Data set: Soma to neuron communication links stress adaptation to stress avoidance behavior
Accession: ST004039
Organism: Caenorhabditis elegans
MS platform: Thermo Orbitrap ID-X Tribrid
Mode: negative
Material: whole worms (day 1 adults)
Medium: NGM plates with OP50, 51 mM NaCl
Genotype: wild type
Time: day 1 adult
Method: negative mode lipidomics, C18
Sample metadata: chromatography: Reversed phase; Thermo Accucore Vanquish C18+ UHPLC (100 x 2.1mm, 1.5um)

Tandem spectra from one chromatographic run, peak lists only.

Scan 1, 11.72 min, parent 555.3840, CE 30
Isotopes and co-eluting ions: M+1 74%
555.3852 (100), 218.0071 (5), 217.3141 (5), 186.3093 (5), 121.2815 (5), 117.2434 (6), 61.7101 (6)

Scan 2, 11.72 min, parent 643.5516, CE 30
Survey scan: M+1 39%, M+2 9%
338.6928 (100), 176.1763 (97)

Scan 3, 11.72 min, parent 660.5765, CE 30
373.9971 (100), 320.4112 (84), 156.5738 (96)

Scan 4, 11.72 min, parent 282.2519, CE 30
282.2524 (100), 72.9039 (6)

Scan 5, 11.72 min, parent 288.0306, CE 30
228.9817 (4), 227.9735 (16), 203.9728 (12), 185.9629 (5), 59.0138 (100)

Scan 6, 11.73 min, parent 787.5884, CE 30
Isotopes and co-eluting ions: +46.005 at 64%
765.9922 (49), 702.5543 (100), 665.6918 (51), 392.7761 (41), 118.0048 (42), 107.0448 (42)

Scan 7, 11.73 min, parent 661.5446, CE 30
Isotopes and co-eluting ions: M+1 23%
404.0062 (100), 196.4827 (77), 103.4117 (76), 84.9514 (88)

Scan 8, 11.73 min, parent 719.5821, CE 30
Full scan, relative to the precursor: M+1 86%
548.3328 (4), 131.4984 (4), 121.0294 (100), 113.9463 (4), 80.3927 (4)

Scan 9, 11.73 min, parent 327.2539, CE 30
327.2570 (100), 322.7945 (22), 144.1271 (17), 143.9951 (16), 59.0141 (50)

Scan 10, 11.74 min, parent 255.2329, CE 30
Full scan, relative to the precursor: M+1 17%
255.2326 (100), 87.0086 (1)

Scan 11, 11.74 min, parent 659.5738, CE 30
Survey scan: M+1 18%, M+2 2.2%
533.9031 (89), 116.6645 (100), 103.5479 (92), 101.7937 (99)

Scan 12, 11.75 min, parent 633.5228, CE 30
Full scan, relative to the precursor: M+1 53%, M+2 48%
281.2494 (100), 204.4265 (62), 73.2882 (60), 69.4737 (68)

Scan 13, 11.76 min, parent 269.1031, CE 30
72.9934 (100)

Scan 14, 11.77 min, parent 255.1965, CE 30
255.1972 (100), 167.0726 (7)

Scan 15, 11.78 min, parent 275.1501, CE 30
275.1521 (100), 172.1239 (33), 143.0721 (37), 89.8600 (36), 82.0751 (36), 59.0138 (73)

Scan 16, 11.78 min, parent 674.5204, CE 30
481.2098 (90), 144.0078 (92), 135.0446 (88), 101.9674 (100), 100.9335 (84)

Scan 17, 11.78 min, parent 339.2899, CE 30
339.2902 (100), 300.9826 (8)

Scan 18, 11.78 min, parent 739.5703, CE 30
467.9570 (16), 437.0008 (15), 301.2163 (25), 290.3001 (32), 289.2956 (100), 288.2954 (75), 242.2209 (42), 241.2196 (25), 141.0177 (22)

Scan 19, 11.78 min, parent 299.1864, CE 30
299.1888 (100), 87.0083 (39), 59.0139 (65), 55.9264 (27)

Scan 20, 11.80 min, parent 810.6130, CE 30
737.5832 (24), 736.5760 (4), 466.2937 (6), 288.2926 (100), 287.2865 (19), 241.2173 (37), 224.0700 (2), 168.0431 (3)

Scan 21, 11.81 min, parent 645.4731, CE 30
264.1017 (73), 172.5015 (69), 92.6758 (100), 70.9218 (66), 69.8806 (75)

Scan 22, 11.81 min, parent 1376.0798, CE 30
1350.0726 (95), 367.4411 (100), 176.3790 (77)

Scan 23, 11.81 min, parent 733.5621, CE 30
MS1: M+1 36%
543.4028 (8), 423.2333 (7), 382.2362 (8), 121.0294 (100)

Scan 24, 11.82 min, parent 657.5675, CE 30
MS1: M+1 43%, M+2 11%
129.5164 (100), 85.1116 (70), 83.1149 (69), 78.7074 (77)

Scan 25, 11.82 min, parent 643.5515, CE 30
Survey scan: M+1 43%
325.0513 (93), 306.9932 (85), 120.8769 (100), 110.8571 (94)

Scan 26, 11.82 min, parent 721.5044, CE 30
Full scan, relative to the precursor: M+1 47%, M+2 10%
571.8370 (100), 266.2162 (73), 94.3677 (81), 81.2185 (86)

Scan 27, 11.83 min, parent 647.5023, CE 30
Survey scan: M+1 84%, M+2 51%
508.1430 (100), 243.4436 (98), 88.5579 (86)

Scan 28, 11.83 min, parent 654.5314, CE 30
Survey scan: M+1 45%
370.6242 (100), 188.7480 (83), 116.9389 (94)

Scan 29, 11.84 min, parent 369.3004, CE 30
369.3058 (100), 120.1477 (41), 80.1002 (42), 79.0233 (42), 59.0138 (64), 56.0240 (39)

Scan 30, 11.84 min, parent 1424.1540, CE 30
859.0278 (28), 737.5900 (74), 554.4988 (28), 480.5650 (25), 387.2738 (22), 289.3076 (22), 288.2949 (100), 276.2020 (24), 241.2181 (37), 153.8177 (22)

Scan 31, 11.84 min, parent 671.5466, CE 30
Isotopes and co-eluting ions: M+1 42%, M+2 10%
474.0308 (95), 173.9677 (90), 150.1200 (100), 78.0185 (88)

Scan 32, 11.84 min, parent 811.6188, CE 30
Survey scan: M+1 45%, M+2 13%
738.5856 (3), 737.5834 (23), 466.2941 (5), 289.2960 (5), 288.2926 (100), 241.2173 (33), 168.0430 (3)

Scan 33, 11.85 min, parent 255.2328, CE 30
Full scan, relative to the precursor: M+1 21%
255.2687 (1), 255.2595 (1), 255.2325 (100), 255.1971 (12), 255.1625 (1), 255.1241 (1)

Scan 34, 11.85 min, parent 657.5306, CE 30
638.4271 (100), 155.4729 (82), 99.3881 (96), 73.4752 (85)

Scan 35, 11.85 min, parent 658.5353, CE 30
284.7802 (92), 221.9036 (100), 216.8958 (90), 80.4656 (85)

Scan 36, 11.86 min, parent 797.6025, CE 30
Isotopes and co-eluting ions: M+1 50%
737.5854 (18), 730.6606 (8), 631.8264 (11), 344.9206 (9), 339.7829 (8), 289.2961 (12), 288.2928 (100), 243.1599 (8), 241.2181 (37)

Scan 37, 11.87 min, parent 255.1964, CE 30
255.2599 (2), 255.2326 (100), 255.1975 (11), 255.1624 (1), 255.1231 (1)

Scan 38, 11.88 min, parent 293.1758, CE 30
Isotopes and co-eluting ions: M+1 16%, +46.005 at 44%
293.1776 (69), 249.1841 (72), 193.1600 (100), 174.8638 (35)

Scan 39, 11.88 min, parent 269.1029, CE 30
266.0593 (98), 201.9098 (89), 89.0048 (93), 64.9617 (100), 61.0639 (88)

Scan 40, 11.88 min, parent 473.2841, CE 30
473.2837 (100), 299.3521 (7), 87.0090 (7), 59.0137 (32)

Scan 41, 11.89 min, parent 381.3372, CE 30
5074.1851 (18), 1745.6914 (12), 1701.7117 (15), 1331.7697 (14), 1081.8156 (13), 680.2482 (14), 381.3386 (100)

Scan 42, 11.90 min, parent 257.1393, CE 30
257.1411 (100), 155.0714 (44), 153.0925 (40), 137.0611 (45), 97.0658 (38), 87.0089 (52), 59.0139 (39)

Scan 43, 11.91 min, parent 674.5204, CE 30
303.8701 (100), 173.5103 (95), 120.9211 (92), 110.4211 (91), 102.8595 (86)

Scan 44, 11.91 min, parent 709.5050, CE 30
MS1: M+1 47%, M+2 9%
320.4348 (90), 294.3350 (78), 238.9505 (80), 212.5644 (85), 138.3582 (79), 132.8161 (100), 114.5490 (81), 111.4648 (80), 81.6233 (76)

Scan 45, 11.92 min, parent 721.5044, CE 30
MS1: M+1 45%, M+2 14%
691.7297 (100), 176.5189 (99)

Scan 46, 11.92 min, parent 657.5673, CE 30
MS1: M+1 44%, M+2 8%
606.5971 (100), 488.3982 (89), 175.4460 (94), 166.0890 (89), 118.4729 (96), 101.1678 (97), 92.4726 (98)

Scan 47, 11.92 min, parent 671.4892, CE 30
553.2462 (100), 317.3359 (93), 307.1573 (93), 138.0912 (81), 76.0614 (88)

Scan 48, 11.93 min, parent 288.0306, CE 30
228.9822 (3), 227.9733 (12), 203.9726 (12), 185.9624 (6), 87.0086 (2), 59.0138 (100)

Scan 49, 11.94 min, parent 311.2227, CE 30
311.2228 (100), 223.2062 (65)

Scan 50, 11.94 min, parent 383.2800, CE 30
383.2779 (100), 137.1354 (32), 59.0138 (65), 52.9555 (31)

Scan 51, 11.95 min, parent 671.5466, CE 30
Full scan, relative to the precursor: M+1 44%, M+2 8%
347.6237 (81), 283.5204 (84), 228.7790 (88), 74.2589 (100)

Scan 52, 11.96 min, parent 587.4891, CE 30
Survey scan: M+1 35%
421.5135 (77), 241.5201 (83), 230.2519 (76), 178.2618 (100), 134.7965 (77), 96.1461 (81), 68.3313 (80)

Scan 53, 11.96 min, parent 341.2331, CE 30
341.2311 (100), 87.0089 (60), 61.9655 (41), 59.0139 (98)

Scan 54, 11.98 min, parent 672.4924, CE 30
233.0081 (100), 214.2100 (88), 152.1820 (91), 109.8103 (91), 101.3509 (80)

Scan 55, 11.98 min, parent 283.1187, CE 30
283.1205 (88), 83.0501 (100)

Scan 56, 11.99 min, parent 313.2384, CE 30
313.2364 (90), 91.0223 (30), 87.0087 (35), 59.0140 (100)

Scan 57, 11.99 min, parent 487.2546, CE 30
211.7764 (43), 87.0087 (55), 59.0139 (100), 57.0347 (52)

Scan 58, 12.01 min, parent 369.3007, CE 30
369.2975 (100), 311.2468 (24), 147.0856 (26), 59.0137 (39)

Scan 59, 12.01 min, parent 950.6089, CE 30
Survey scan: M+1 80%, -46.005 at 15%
549.8133 (8), 148.7071 (8), 141.0169 (100)

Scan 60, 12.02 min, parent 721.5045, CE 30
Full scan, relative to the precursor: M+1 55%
619.5524 (65), 277.2200 (100), 101.2852 (63), 100.1084 (51), 86.2749 (55)

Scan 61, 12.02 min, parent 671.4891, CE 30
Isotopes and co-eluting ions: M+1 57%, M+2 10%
579.8763 (86), 211.4989 (85), 130.8768 (80), 114.0130 (100), 78.6887 (75)

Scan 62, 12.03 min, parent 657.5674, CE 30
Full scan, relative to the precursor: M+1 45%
421.4406 (88), 282.3013 (82), 214.1098 (100), 159.0472 (80), 105.0686 (94), 102.9263 (84)

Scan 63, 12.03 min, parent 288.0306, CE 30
228.9809 (4), 227.9738 (16), 203.9725 (12), 185.9625 (6), 59.0138 (100), 54.9620 (2)

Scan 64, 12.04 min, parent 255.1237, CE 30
255.1238 (100), 165.8285 (46)

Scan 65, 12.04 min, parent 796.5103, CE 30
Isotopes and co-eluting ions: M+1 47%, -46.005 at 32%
307.2563 (19), 306.2514 (63), 305.2488 (100), 283.2625 (17), 282.2509 (30), 281.2487 (41), 279.2333 (59), 255.2336 (19), 240.1131 (6)

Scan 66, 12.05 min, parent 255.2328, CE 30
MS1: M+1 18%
255.2326 (100), 87.0087 (1)

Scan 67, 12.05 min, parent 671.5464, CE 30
173.7101 (100), 166.8297 (85), 112.0408 (94), 93.9924 (93)

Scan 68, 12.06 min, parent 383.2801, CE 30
3441.1777 (51), 1034.7772 (47), 642.1470 (41), 411.2212 (44), 383.2797 (100)

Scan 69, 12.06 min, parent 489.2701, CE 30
489.2773 (50), 183.0221 (39), 87.0087 (60), 59.0138 (100), 57.0346 (41)

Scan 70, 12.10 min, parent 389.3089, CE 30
348.0417 (6), 113.0612 (7), 59.9301 (6), 59.0138 (100)

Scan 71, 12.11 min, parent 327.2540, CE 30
327.2568 (100), 113.0608 (19), 97.0656 (19), 69.9772 (17), 59.0138 (64)

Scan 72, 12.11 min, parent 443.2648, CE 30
380.2448 (21), 364.2293 (23), 363.2300 (23), 196.2152 (26), 59.0139 (100)

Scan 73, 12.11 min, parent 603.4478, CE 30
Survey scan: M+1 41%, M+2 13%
392.9808 (100), 218.9779 (80), 189.8297 (89), 91.0744 (81)

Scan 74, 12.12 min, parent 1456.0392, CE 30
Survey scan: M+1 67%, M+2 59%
825.5563 (12), 391.2299 (9), 281.2491 (23), 279.2331 (100), 265.2207 (13), 255.2365 (11)

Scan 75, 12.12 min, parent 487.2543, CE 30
316.3899 (33), 283.8995 (31), 103.9935 (27), 59.0139 (100)

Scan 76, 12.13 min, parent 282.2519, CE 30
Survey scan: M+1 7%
282.2516 (100), 225.4663 (7), 195.7347 (7), 185.5632 (7), 74.7855 (6), 67.9595 (7)

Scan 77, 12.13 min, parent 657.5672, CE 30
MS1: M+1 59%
283.2640 (97), 168.1734 (100), 148.9673 (86), 141.9565 (84)

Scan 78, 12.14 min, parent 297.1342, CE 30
297.2794 (13), 297.2429 (100), 297.2030 (8), 297.1724 (6)

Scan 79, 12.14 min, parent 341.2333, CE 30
341.2313 (100), 117.2999 (33), 113.0609 (41), 102.3865 (36), 77.2653 (31), 59.0138 (62), 50.7159 (34)

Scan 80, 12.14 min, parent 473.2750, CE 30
275.8996 (22), 250.8177 (20), 87.0086 (29), 59.0138 (100)

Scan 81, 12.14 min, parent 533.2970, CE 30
467.5062 (42), 255.7432 (50), 95.0615 (43), 59.0137 (100)

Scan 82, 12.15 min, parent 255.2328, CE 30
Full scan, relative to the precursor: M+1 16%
255.2325 (100), 87.0087 (1)

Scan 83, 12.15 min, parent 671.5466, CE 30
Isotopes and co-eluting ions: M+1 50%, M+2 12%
411.4735 (94), 403.7659 (93), 345.7082 (88), 207.0929 (100)

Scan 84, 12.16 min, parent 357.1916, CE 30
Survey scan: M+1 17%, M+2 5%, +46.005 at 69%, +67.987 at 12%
357.1887 (60), 143.0716 (46), 125.0617 (26), 88.0972 (34), 87.0088 (67), 59.0139 (100), 57.0346 (37)

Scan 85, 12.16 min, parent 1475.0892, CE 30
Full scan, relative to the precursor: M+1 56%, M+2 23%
741.5196 (12), 740.5296 (11), 703.5139 (19), 702.5118 (13), 282.2527 (23), 281.2491 (100), 280.2386 (12), 279.2325 (45), 242.2222 (10), 241.2181 (45)

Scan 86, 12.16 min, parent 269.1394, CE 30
139.2202 (100)

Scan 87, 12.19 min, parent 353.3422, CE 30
254.2347 (72), 189.0250 (68), 174.9129 (83), 145.9668 (73), 141.9349 (79), 99.0584 (75), 71.9926 (68), 59.0140 (100)

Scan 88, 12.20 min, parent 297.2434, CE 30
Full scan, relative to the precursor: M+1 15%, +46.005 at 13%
297.2433 (100), 119.1231 (3)

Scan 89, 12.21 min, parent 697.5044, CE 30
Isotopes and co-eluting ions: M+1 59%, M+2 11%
494.5371 (76), 250.1899 (100), 244.1837 (79), 152.6582 (64), 135.5659 (75)

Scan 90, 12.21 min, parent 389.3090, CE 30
291.6692 (5), 157.6775 (5), 99.0451 (6), 98.7495 (5), 87.0090 (7), 59.0138 (100)

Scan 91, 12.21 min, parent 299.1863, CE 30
299.1902 (93), 217.0048 (47), 182.8414 (26), 113.0613 (42), 87.0092 (36), 60.0322 (30), 59.0139 (100)

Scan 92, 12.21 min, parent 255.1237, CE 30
255.1238 (100), 87.0086 (52)

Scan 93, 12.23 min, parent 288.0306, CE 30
228.9812 (7), 227.9729 (18), 203.9730 (13), 185.9635 (5), 59.0138 (100)

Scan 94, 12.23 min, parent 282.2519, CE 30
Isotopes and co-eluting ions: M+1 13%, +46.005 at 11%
282.2513 (100), 137.3848 (8), 84.0745 (8), 56.4102 (8)

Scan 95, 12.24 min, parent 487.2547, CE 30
465.0793 (43), 87.0088 (50), 59.0138 (100), 55.0668 (50)

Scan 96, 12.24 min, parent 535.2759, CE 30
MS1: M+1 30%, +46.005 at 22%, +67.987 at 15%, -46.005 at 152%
419.9689 (75), 148.0663 (74), 97.0661 (84), 59.0140 (100)

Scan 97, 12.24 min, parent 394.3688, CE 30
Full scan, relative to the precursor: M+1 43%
394.3690 (100), 219.9191 (13), 146.6211 (13), 128.4329 (12), 74.4824 (15), 51.6061 (11)

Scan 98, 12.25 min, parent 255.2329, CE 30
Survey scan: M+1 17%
255.2325 (100), 87.0087 (1)

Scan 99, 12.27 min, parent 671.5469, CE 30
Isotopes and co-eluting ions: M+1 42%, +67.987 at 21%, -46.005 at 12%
343.2666 (100), 225.2798 (96), 222.1227 (96), 79.2908 (97)

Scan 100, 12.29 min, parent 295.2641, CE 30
295.2663 (100), 145.0393 (16), 98.2669 (13), 96.6496 (14), 92.8442 (15), 83.6550 (13), 54.7704 (15)
